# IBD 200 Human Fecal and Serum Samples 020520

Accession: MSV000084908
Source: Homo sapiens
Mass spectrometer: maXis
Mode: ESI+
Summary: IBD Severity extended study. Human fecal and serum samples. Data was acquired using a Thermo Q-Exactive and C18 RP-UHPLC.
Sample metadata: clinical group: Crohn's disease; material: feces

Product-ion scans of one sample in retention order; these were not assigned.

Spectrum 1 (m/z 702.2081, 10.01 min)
* [184.8862, 158]
* [221.0791, 154]
* [223.0584, 352]
* [266.9959, 244]
* [284.8141, 154]
* [286.0106, 254]
* [297.0781, 314]
* [299.0589, 482]
* [341.0106, 204]
* [355.0710, 999]
* [356.0683, 555]
* [357.0638, 242]
* [359.0226, 198]
* [360.0266, 180]
* [361.0250, 154]
* [371.0973, 366]
* [429.0930, 312]
* [445.1188, 252]

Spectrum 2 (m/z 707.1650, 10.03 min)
* [223.0626, 16]
* [224.0644, 12]
* [266.9947, 16]
* [281.0447, 10]
* [284.8088, 15]
* [299.0580, 17]
* [301.0581, 12]
* [343.0164, 14]
* [355.0685, 30]
* [356.0650, 19]
* [357.0634, 35]
* [358.0634, 11]
* [359.0244, 11]
* [361.0220, 11]
* [371.1042, 12]
* [373.1017, 14]
* [431.0879, 11]
* [707.1685, 999]

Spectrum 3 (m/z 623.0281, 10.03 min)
* [269.9400, 69]
* [331.9530, 63]
* [393.9682, 76]
* [413.9810, 59]
* [415.9674, 68]
* [455.9875, 95]
* [457.9854, 61]
* [475.9868, 119]
* [477.9860, 274]
* [540.0060, 784]
* [541.0085, 95]
* [558.0131, 160]
* [623.0300, 999]

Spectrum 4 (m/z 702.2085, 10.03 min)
* [73.0455, 184]
* [223.0607, 252]
* [224.0591, 95]
* [266.9999, 91]
* [281.0507, 118]
* [285.0068, 219]
* [297.0787, 191]
* [299.0580, 169]
* [355.0681, 999]
* [356.0677, 390]
* [357.0678, 267]
* [359.0233, 255]
* [360.0374, 103]
* [361.0223, 121]
* [371.0983, 250]
* [372.1053, 129]
* [373.0840, 88]
* [429.0852, 339]

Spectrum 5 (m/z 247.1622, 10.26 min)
* [66.0325, 43]
* [76.9304, 139]
* [83.0579, 42]
* [107.0581, 117]
* [124.0843, 999]
* [125.0869, 89]
* [148.0854, 139]
* [165.1107, 62]

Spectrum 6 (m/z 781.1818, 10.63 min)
* [80.9457, 30]
* [147.0627, 17]
* [225.0541, 17]
* [281.0479, 41]
* [285.0096, 24]
* [297.0776, 23]
* [299.0629, 23]
* [342.0230, 18]
* [355.0668, 47]
* [356.0667, 83]
* [357.0670, 98]
* [372.0953, 24]
* [373.1003, 56]
* [375.0947, 22]
* [430.0801, 18]
* [446.1158, 18]
* [447.1216, 24]
* [781.1889, 999]

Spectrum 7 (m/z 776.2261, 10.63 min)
* [223.0599, 420]
* [281.0490, 201]
* [285.0081, 254]
* [297.0792, 233]
* [299.0590, 412]
* [300.0644, 157]
* [301.0601, 143]
* [341.0245, 225]
* [355.0674, 999]
* [356.0663, 457]
* [357.0717, 355]
* [359.0272, 362]
* [360.0195, 338]
* [371.0965, 615]
* [372.1016, 247]
* [429.0859, 328]
* [445.1154, 253]
* [503.1025, 229]

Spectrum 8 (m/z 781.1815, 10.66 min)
* [167.0484, 15]
* [223.0595, 18]
* [283.0418, 19]
* [299.0612, 73]
* [300.0681, 16]
* [301.0579, 18]
* [355.0666, 103]
* [356.0684, 80]
* [357.0650, 61]
* [358.0678, 22]
* [359.0267, 24]
* [361.0322, 23]
* [362.0225, 25]
* [371.1030, 25]
* [372.0999, 16]
* [373.0995, 30]
* [431.0862, 19]
* [781.1895, 999]

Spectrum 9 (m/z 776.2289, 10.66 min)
* [149.0432, 76]
* [223.0606, 304]
* [281.0493, 231]
* [285.0032, 145]
* [297.0810, 109]
* [299.0577, 197]
* [341.0206, 81]
* [355.0662, 999]
* [356.0720, 217]
* [357.0698, 98]
* [359.0261, 396]
* [360.0288, 100]
* [371.0951, 276]
* [372.0984, 132]
* [429.0868, 347]
* [430.0879, 96]
* [445.1211, 100]
* [446.1201, 89]

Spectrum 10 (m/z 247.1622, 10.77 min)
* [66.0320, 29]
* [76.9312, 41]
* [83.0566, 35]
* [107.0573, 114]
* [124.0842, 999]
* [125.0883, 79]
* [148.0839, 233]
* [149.0889, 35]
* [165.1101, 51]

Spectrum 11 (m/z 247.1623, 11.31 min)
* [66.0329, 76]
* [83.0590, 80]
* [107.0576, 133]
* [108.0618, 25]
* [124.0839, 999]
* [125.0868, 92]
* [148.0846, 159]
* [149.0849, 38]
* [165.1089, 44]
* [189.1074, 25]

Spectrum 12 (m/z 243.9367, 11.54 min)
* [83.0590, 125]
* [90.9750, 53]
* [107.0571, 72]
* [115.9609, 82]
* [124.0842, 999]
* [133.9723, 52]
* [143.9637, 50]
* [145.9624, 61]
* [148.0847, 254]

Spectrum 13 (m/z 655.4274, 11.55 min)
* [90.9722, 67]
* [132.9833, 73]
* [158.9604, 69]
* [213.0527, 55]
* [226.9545, 70]
* [267.1204, 77]
* [270.8566, 67]
* [307.1519, 55]
* [460.2955, 484]
* [461.2958, 151]
* [653.3474, 61]
* [655.4339, 999]

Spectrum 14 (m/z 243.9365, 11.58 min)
* [107.0599, 156]
* [116.9710, 62]
* [124.0845, 999]
* [148.0843, 143]
* [149.0945, 51]
* [165.1094, 51]

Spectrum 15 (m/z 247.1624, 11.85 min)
* [66.0314, 34]
* [83.0587, 62]
* [107.0583, 144]
* [124.0842, 999]
* [125.0871, 91]
* [135.9686, 30]
* [148.0846, 203]
* [165.1118, 77]

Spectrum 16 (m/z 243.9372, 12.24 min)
* [83.0576, 54]
* [107.0591, 58]
* [115.9627, 47]
* [124.0855, 999]
* [125.0859, 66]
* [133.9673, 86]
* [135.9680, 100]
* [148.0834, 124]
* [165.1072, 97]
* [189.1069, 70]

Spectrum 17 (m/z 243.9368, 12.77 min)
* [83.0604, 44]
* [107.0580, 122]
* [115.9620, 34]
* [124.0845, 999]
* [135.9676, 38]
* [148.0842, 122]
* [165.1107, 95]

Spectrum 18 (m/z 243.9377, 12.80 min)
* [83.0571, 64]
* [107.0569, 150]
* [107.9613, 44]
* [115.9633, 45]
* [124.0849, 999]
* [125.0869, 39]
* [148.0819, 170]

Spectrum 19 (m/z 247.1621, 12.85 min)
* [66.0326, 62]
* [83.0585, 76]
* [107.0584, 113]
* [124.0841, 999]
* [125.0868, 55]
* [148.0840, 159]
* [149.0854, 25]
* [165.1095, 36]

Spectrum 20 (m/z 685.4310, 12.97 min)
* [80.9460, 32]
* [90.9763, 51]
* [158.9608, 95]
* [200.9473, 33]
* [216.9188, 262]
* [218.9188, 55]
* [226.9466, 108]
* [227.9521, 39]
* [253.1017, 33]
* [284.9969, 30]
* [354.8925, 30]
* [685.4374, 999]

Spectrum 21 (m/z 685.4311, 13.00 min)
* [123.0385, 22]
* [158.9608, 69]
* [200.9506, 25]
* [216.9183, 142]
* [226.9470, 64]
* [243.9365, 39]
* [315.1840, 19]
* [352.8982, 20]
* [368.1806, 19]
* [436.8948, 23]
* [683.4364, 21]
* [685.4354, 999]

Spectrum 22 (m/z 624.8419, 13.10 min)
* [90.9738, 29]
* [158.9602, 88]
* [200.9483, 59]
* [216.9182, 84]
* [218.9165, 22]
* [226.9490, 165]
* [413.9800, 28]
* [475.9868, 27]
* [477.9949, 30]
* [540.0011, 99]
* [541.0024, 23]
* [558.0152, 37]
* [622.0278, 999]
* [623.0297, 152]

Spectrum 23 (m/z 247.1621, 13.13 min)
* [66.0327, 38]
* [83.0587, 103]
* [107.0578, 107]
* [124.0842, 999]
* [125.0867, 66]
* [148.0842, 151]
* [165.1100, 25]

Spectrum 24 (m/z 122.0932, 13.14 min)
* [65.0385, 41]
* [77.0369, 483]
* [78.0390, 48]
* [79.0529, 503]
* [80.0542, 86]
* [81.0683, 58]
* [91.0418, 52]
* [92.0485, 111]
* [93.0546, 49]
* [94.0624, 69]
* [95.0474, 229]
* [96.0440, 39]
* [105.0422, 159]
* [106.0628, 999]
* [107.0702, 452]
* [108.0722, 52]
* [120.0776, 506]
* [122.0939, 839]

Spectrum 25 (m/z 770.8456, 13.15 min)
* [90.9752, 39]
* [158.9631, 108]
* [176.9705, 25]
* [216.9202, 65]
* [226.9494, 999]
* [227.9471, 28]
* [228.9556, 25]
* [294.9356, 106]
* [326.9001, 35]
* [362.9229, 396]
* [364.9217, 35]
* [427.8701, 28]
* [430.9120, 234]
* [431.9148, 32]
* [498.9022, 72]

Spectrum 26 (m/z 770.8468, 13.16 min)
* [90.9745, 75]
* [158.9602, 155]
* [226.9490, 999]
* [227.9519, 32]
* [294.9357, 66]
* [362.9240, 284]
* [363.9267, 24]
* [430.9125, 234]
* [431.9185, 50]
* [498.9008, 33]

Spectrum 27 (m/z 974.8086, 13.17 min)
* [90.9755, 174]
* [158.9636, 87]
* [200.9508, 51]
* [226.9484, 968]
* [227.9536, 97]
* [294.9365, 83]
* [336.9389, 48]
* [362.9245, 532]
* [430.9134, 999]
* [431.9155, 50]
* [436.8715, 50]
* [498.9081, 374]
* [514.8760, 61]
* [566.8845, 360]
* [634.8765, 272]
* [702.8638, 121]
* [770.8441, 60]
* [906.8201, 47]

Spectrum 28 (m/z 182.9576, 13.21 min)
* [57.9355, 362]
* [67.9331, 55]
* [96.9369, 233]
* [98.9579, 85]
* [112.9491, 60]
* [116.9688, 999]
* [118.9387, 62]
* [126.9655, 426]
* [127.9676, 82]
